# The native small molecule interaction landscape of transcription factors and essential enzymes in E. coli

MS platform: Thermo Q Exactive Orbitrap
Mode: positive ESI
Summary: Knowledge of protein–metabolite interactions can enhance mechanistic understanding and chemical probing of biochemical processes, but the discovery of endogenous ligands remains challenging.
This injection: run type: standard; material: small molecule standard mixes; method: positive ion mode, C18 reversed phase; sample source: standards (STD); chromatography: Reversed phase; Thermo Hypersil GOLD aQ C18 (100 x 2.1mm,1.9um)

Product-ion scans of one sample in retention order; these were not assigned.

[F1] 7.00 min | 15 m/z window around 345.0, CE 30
strong (>30%): 329.3228 93.0370 91.0578 77.0423 75.0266
medium (5-30%): 343.3384 331.3238 330.3255 147.1197 145.1040 133.1042 119.0888 111.1169 105.0732 97.1015 83.0860 79.0215 73.0474 71.0862 69.0705 61.0111 59.0319 57.0706
weak (<5%): 344.3415 341.3051 161.1359 85.1015 55.0551

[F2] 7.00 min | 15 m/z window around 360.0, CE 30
strong (>30%): 353.2657 345.3177 341.3037 93.0370 57.0706
medium (5-30%): 360.3240 358.3661 354.2676 353.3227 346.3217 342.3095 267.2678 266.9836 226.9516 123.1170 111.1169 109.1014 107.0524 97.1013 95.0858 85.1015 83.0860 81.0704 75.0266 71.0861 69.0705 67.0549 55.0550

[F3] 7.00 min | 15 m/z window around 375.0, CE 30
strong (>30%): 375.2177 369.3182 357.2082 343.3369 329.3234 93.0370 91.0578 75.0267
medium (5-30%): 368.3345 358.2112 357.3551 355.0667 337.1807 285.0083 109.1012 97.1013 95.0858 95.0160 81.0703 80.9483 77.0423 73.0474 71.0861 69.0704 67.0549 61.0110 57.0705 55.0549

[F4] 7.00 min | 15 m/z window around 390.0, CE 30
strong (>30%): 149.0232
medium (5-30%): 386.3356 385.3351 384.3351 383.3361 377.3547 197.2008 169.0345 167.0552 167.0339 150.0268 109.1014 107.0525 95.0859 93.0370 83.0860 81.0704 75.0266 71.0862 69.0706 67.0549 57.0706
weak (<5%): 389.3278 113.1323 97.1012 91.0577 89.0602 80.9482

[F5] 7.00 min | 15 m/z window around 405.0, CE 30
strong (>30%): 400.3508 399.3493 375.2173 357.2079 183.0501 169.0345 167.0552 107.0525 95.0859 93.0370 83.0860 81.0704 69.0705 57.0706
medium (5-30%): 401.3431 399.3055 165.0396 147.0648 123.1165 117.0730 109.1014 97.1017 89.0601 80.9483 75.0266 71.0861 67.0549 55.0550

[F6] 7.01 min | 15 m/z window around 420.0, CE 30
strong (>30%): 413.2675 149.0231 119.0857 107.0526 93.0370 85.1016 71.0861 57.0706
medium (5-30%): 417.2130 413.3510 369.3175 239.1486 237.0797 185.0289 171.0144 167.0548 151.0240 127.1480 109.1013 97.1015 95.0861 89.0600 83.0860 81.0703 80.9483 75.0266 69.0705 67.0549

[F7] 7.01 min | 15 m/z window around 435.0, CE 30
strong (>30%): 419.3362 410.3813 239.1486 185.0287 167.0552 133.0856 123.1169 109.1014 107.0526 97.1014 95.0859 93.0370 90.9770 89.0602 83.0860 81.0704 80.9485 71.0862 69.0705 57.0707
medium (5-30%): 226.9517 207.0912 171.0140 169.0342 111.1170 85.1016 67.0549 55.0549

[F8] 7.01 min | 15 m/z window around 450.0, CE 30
strong (>30%): 446.1623 445.1575 443.3352 437.3122 428.1353 239.1491 185.0293 182.9511 149.0231 133.0859 109.1014 97.1015 95.0860 93.0373 89.0601 85.1017 83.0859 81.0705 80.9484 75.0268 71.0863 69.0706 67.0548 57.0707 55.0550
medium (5-30%): 429.1369 123.1169 91.0583

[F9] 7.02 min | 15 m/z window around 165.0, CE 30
strong (>30%): 163.1115 163.0388 158.1538 150.9686 149.0231 132.9585 123.0804 122.9739 119.9510 109.0650 108.9585 107.0857 104.9636 90.9481 89.0714 81.0704 72.9377 72.0450 51.9407
medium (5-30%): 163.9770 153.0909 146.9743 114.9484 95.0495 93.0703 93.0370 67.9354 56.9429

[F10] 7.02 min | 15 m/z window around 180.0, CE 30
strong (>30%): 179.1064 177.9562 168.9615 163.9769 159.0129 150.9510 149.0231 132.9587 132.1018 123.0805 121.1011 119.9509 109.1014 107.0858 105.0337 102.9484 95.0859 93.0702 88.0220 81.0704 69.0706 51.9407
medium (5-30%): 178.1073 173.0786 137.0958 83.9304 67.9355 61.0114

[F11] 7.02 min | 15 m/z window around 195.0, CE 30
strong (>30%): 195.1735 191.1428 187.0086 167.0699 139.1116 123.0804 121.1012 111.1169 109.1013 107.0857 100.0759 95.0858 95.0496 93.0703 89.0602 83.0861 81.0703 74.0970 69.0705 57.0706 55.0549
medium (5-30%): 194.1168 156.9975 137.0959 135.1168 132.9585 97.0652 93.0373

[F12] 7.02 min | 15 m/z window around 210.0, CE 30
strong (>30%): 202.9634 201.0242 186.9685 149.0233 141.0002 57.0706
medium (5-30%): 209.1529 209.1164 192.9609 191.9720 191.1428 188.9476 187.0085 177.9558 171.0136 163.9769 160.9163 158.0269 123.0804 121.1012 109.1014 107.0858 95.0859 95.0494 93.0703 81.0704 80.9484 69.0705

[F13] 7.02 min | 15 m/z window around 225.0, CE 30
strong (>30%): 225.0423 219.1741 90.9771
medium (5-30%): 224.1277 220.1773 219.0462 215.0398 203.1425 192.9621 185.0294 165.0546 141.0004 123.0806 121.1013 109.1014 107.0859 97.0650 95.0859 95.0496 93.0702 93.0372 83.0860 81.0704 69.0706 67.0549 57.0706 55.0550 53.0394

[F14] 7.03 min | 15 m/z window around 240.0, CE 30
strong (>30%): 237.0789 57.0706
medium (5-30%): 239.0748 238.0795 237.1468 235.1688 226.8934 223.0632 218.8685 209.1167 208.8831 123.1168 121.1012 109.1013 107.0858 107.0528 95.0859 91.0582 89.0602 83.0859 81.0704 73.0474 71.0862 69.0705 67.0549 58.0659 55.0549 51.9407

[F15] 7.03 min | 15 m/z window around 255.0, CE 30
strong (>30%): 251.1261 249.1844 218.8677 209.1165 149.0230 109.1014 107.0857 98.9843 97.1016 95.0859 83.0861 81.0703 71.0861 69.0705 67.0548 57.0706 55.0550 51.9407
medium (5-30%): 220.8824 219.8739 123.1168 123.0803 121.1018 111.0445 93.0372 88.0759 85.1015 71.0498

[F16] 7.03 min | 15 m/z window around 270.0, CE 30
strong (>30%): 218.8679 109.1014 97.1014 95.0859 83.0861 81.0704 71.0862 69.0705 57.0706 51.9407
medium (5-30%): 270.3150 265.1789 236.8784 220.8846 219.8721 149.1326 123.1168 121.1013 111.1171 107.0856 106.0865 93.0702 88.0761 85.1017 70.0658 67.9354 67.0549 55.0549

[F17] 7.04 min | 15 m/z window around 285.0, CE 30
strong (>30%): 284.2943 283.2609 282.2778 218.8684 149.0232 109.1013 95.0860 83.0861 81.0704 69.0705 57.0706
medium (5-30%): 285.3010 236.8787 220.8845 208.8834 135.1168 123.1168 121.1013 107.0856 102.9485 97.1015 93.0371 89.0601 88.0762 71.0861 67.0549 55.0550 51.9407

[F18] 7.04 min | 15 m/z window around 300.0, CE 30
strong (>30%): 299.2932 299.0606 286.0470 282.2782 218.8681 121.1012 109.1014 95.0859 83.0860 81.0704 71.0861 69.0705 57.0706 55.0550 51.9408
medium (5-30%): 300.0616 236.8787 226.8939 219.8702 149.0230 135.1166 123.1169 107.0852 97.1015 93.0369 90.9771 85.1015 67.0549

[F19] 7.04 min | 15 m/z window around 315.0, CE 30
strong (>30%): 93.0370 91.0578 77.0423
medium (5-30%): 313.2734 312.3256 237.1120 209.1171 147.1198 133.1042 119.0889 111.1169 105.0733 97.1015 95.0859 95.0162 85.1017 83.0860 81.0704 79.0215 75.0266 73.0474 71.0862 69.0705 67.0549 61.0111 59.0319 57.0706 55.0550

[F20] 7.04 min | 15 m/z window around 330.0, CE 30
strong (>30%): 325.2914 93.0370 75.0267
medium (5-30%): 330.3340 327.2932 326.2943 313.2734 115.0575 109.1014 98.9842 97.1016 95.0857 94.0364 91.0577 83.0858 81.0704 77.0423 71.0861 69.0705 57.0706
weak (<5%): 328.3395 297.2624 123.1170 85.1019 67.0548 61.0111 59.0319 55.0550

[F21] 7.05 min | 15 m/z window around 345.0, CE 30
strong (>30%): 329.3229 93.0370 91.0578 77.0423 75.0266
medium (5-30%): 343.3389 341.3049 331.3242 330.3258 145.1041 133.1041 119.0888 111.1171 105.0733 97.1016 83.0861 79.0215 73.0474 71.0862 69.0705 61.0111 59.0319 57.0706
weak (<5%): 344.3406 147.1199 85.1016 67.0549 55.0550

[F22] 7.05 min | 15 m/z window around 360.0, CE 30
strong (>30%): 353.2663 345.3174 93.0370 57.0706
medium (5-30%): 360.3242 358.3676 354.2695 353.3226 346.3211 341.3044 323.2761 267.2671 123.1170 109.1014 109.0317 107.0526 97.1016 95.0859 91.0577 90.9770 85.1017 83.0861 81.0704 75.0267 71.0862 69.0706 67.0549 55.0550

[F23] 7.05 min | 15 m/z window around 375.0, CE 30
strong (>30%): 369.3216 343.3386 329.3229 93.0371 91.0579 77.0424 75.0267
medium (5-30%): 375.2180 368.3347 357.3548 357.2087 355.0700 285.0083 109.1011 97.1014 95.0859 95.0164 85.1015 83.0858 81.0704 79.0213 73.0475 71.0863 69.0705 67.0548 61.0110 57.0707 55.0549

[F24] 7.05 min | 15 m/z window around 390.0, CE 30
strong (>30%): 149.0232
medium (5-30%): 385.3358 384.3357 383.3356 377.3524 197.2012 169.0347 167.0552 167.0339 150.0263 123.1166 109.1014 107.0526 97.1015 95.0860 93.0371 83.0860 81.0705 75.0267 71.0862 69.0705 67.0549 57.0706
weak (<5%): 195.1229 149.0443 113.1325 89.0601 55.0551

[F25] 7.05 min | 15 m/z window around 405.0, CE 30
strong (>30%): 400.3494 399.3475 357.2078 183.0502 169.0347 167.0552 109.1015 107.0526 95.0859 93.0370 69.0705 57.0706
medium (5-30%): 401.3422 399.3045 165.0395 151.0235 149.0233 117.0732 91.0578 85.1016 83.0860 81.0705 80.9483 77.0423 75.0267 71.0861 67.0549 55.0550

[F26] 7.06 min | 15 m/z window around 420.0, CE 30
strong (>30%): 413.2669 149.0232 119.0855 107.0526 93.0370 85.1017 71.0862 57.0706
medium (5-30%): 413.3526 253.0419 239.1475 237.0785 185.0296 171.0139 169.0348 167.0559 127.1479 123.1168 109.1012 97.1014 95.0859 90.9772 89.0603 81.0703 80.9484 75.0268 69.0705 67.0550

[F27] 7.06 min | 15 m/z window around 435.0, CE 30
strong (>30%): 419.3368 410.3796 239.1489 237.0788 226.9522 185.0297 183.0504 169.0351 167.0555 133.0858 123.1170 111.1171 109.1013 107.0528 97.1015 95.0860 93.0369 90.9770 89.0601 83.0859 81.0705 80.9483 71.0861 69.0705 67.0548 57.0706 55.0551
medium (5-30%): 158.9638

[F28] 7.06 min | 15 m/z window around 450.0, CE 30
strong (>30%): 445.1600 443.3371 428.1330 239.1488 185.0297 182.9506 149.0230 109.1013 95.0858 93.0369 91.0582 89.0601 83.0860 81.0703 80.9484 71.0861 69.0706 67.0548 57.0706
medium (5-30%): 449.3525 429.1382 417.2168 167.0554 133.0859 123.1170 97.1014 85.1015 64.9781

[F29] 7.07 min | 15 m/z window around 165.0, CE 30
strong (>30%): 163.1114 163.0387 158.1538 150.9687 149.0231 132.9585 123.0804 122.9739 119.9510 109.0649 107.0857 104.9635 90.9469 89.0702 81.0691 72.9365 72.0438
medium (5-30%): 161.0959 153.0906 137.0595 114.9483 109.1013 108.9585 95.0847 95.0483 93.0690 93.0358 51.9396

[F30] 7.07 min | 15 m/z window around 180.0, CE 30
strong (>30%): 177.9561 173.0784 163.9768 159.0129 152.9663 150.9509 149.0231 132.9586 123.0804 121.1013 119.9509 116.9662 107.0856 105.0337 102.9484 95.0859 81.0704 51.9407
medium (5-30%): 180.1013 134.9561 132.1016 130.9818 119.0856 93.0702 88.0220 83.9303 73.0290 67.9355
